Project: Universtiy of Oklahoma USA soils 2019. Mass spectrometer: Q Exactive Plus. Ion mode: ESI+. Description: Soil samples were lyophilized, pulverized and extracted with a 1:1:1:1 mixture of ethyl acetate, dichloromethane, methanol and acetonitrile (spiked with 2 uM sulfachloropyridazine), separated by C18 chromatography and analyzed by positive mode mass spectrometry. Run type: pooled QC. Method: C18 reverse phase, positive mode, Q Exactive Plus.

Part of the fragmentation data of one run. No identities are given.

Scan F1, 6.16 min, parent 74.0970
M/Z	RelativeIntensity [%]
56.050	19
57.034	8
57.071	1
74.097	100

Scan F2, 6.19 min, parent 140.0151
M/Z	RelativeIntensity [%]
56.965	29
57.935	3
74.097	100
83.881	3
96.021	3
114.089	10
116.972	13

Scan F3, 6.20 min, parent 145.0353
M/Z	RelativeIntensity [%]
60.987	3
62.930	7
78.998	6
84.960	3
97.008	12
99.004	1
103.956	2
104.009	4
120.024	3
121.966	18
122.019	100
140.030	3
145.035	20

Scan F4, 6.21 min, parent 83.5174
M/Z	RelativeIntensity [%]
56.050	89
57.677	45
58.840	41
58.943	37
64.168	38
67.689	41
71.245	38
71.584	100

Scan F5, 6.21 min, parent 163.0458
M/Z	RelativeIntensity [%]
80.946	7
84.960	8
93.071	2
105.034	10
116.966	12
121.958	2
122.019	9
122.071	2
138.034	6
139.982	17
140.030	100
163.046	65

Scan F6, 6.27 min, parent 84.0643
M/Z	RelativeIntensity [%]
56.050	100

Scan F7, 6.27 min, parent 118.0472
M/Z	RelativeIntensity [%]
55.055	11
58.066	66
59.074	71
72.081	100

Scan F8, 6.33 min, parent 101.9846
M/Z	RelativeIntensity [%]
56.965	100
70.013	12
79.018	41
88.023	21

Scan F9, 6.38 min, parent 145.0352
M/Z	RelativeIntensity [%]
60.987	3
62.930	10
78.997	5
84.960	3
97.008	12
99.004	2
103.956	2
104.009	5
120.024	3
121.966	25
122.019	100
140.030	4
145.035	25

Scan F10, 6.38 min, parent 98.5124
M/Z	RelativeIntensity [%]
56.965	100
57.045	4
70.066	2
82.029	1

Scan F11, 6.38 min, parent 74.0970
M/Z	RelativeIntensity [%]
56.050	18
57.034	7
57.045	1
57.071	2
74.097	100

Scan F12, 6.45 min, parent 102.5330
M/Z	RelativeIntensity [%]
56.965	100
68.012	1
70.013	12
79.018	39
88.023	23

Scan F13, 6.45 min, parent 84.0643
M/Z	RelativeIntensity [%]
51.074	3
56.050	100
67.055	4

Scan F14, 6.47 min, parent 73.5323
M/Z	RelativeIntensity [%]
56.050	100
57.034	22
70.840	51

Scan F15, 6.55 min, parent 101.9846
M/Z	RelativeIntensity [%]
56.965	100
68.012	1
70.013	13
71.070	2
79.018	48
88.023	20

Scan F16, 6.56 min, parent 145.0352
M/Z	RelativeIntensity [%]
60.987	4
62.930	12
78.997	7
84.960	3
97.008	15
103.956	3
104.009	4
120.024	2
121.966	32
122.019	100
140.030	3
145.035	25

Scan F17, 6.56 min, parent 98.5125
M/Z	RelativeIntensity [%]
56.965	100
57.045	2
70.066	5
81.045	1
81.070	2

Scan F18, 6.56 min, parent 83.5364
M/Z	RelativeIntensity [%]
56.050	100
60.270	55
61.416	51

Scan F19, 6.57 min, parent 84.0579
M/Z	RelativeIntensity [%]
56.050	87
84.056	100

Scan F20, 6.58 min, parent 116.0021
M/Z	RelativeIntensity [%]
56.965	4
58.066	3
60.045	4
65.064	2
70.066	100
70.894	3
70.897	5
71.050	2
74.024	4
88.076	5
98.072	2
99.044	2

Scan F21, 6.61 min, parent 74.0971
M/Z	RelativeIntensity [%]
56.050	15
57.034	7
57.046	1
57.070	1
70.065	1
74.097	100

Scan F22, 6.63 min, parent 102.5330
M/Z	RelativeIntensity [%]
51.981	1
52.048	2
56.965	100
57.987	2
70.013	14
79.018	36
88.024	16

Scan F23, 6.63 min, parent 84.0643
M/Z	RelativeIntensity [%]
56.050	100
73.038	4

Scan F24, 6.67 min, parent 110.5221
M/Z	RelativeIntensity [%]
56.965	13
60.045	6
69.045	4
70.066	1
72.938	7
77.999	16
79.018	4
83.061	1
87.004	100
88.005	21
88.023	13
90.009	1
90.948	5
93.045	1
96.010	12
97.010	11
97.029	4
99.014	8

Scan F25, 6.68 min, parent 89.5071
M/Z	RelativeIntensity [%]
61.029	20
68.754	5
70.854	5
70.858	10
71.418	5
72.045	18
72.081	100

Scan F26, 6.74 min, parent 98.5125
M/Z	RelativeIntensity [%]
56.050	1
56.965	100
57.045	5
70.066	5
70.985	4

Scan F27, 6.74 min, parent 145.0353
M/Z	RelativeIntensity [%]
60.987	4
62.930	18
78.998	7
84.960	4
97.008	11
103.956	5
104.009	4
121.966	39
122.019	100
140.030	4
145.035	23

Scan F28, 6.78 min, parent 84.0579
M/Z	RelativeIntensity [%]
55.055	3
56.050	75
71.026	3
84.056	100

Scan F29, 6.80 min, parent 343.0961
M/Z	RelativeIntensity [%]
56.965	64
129.022	12
131.038	19
147.033	15
149.048	45
167.059	8
172.063	9
179.001	7
181.017	8
197.012	30
235.064	14
253.074	88
271.085	33
276.090	20
279.053	51
297.064	100
302.069	30
320.080	24

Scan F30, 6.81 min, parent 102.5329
M/Z	RelativeIntensity [%]
56.965	100
70.013	11
79.018	37
88.023	12
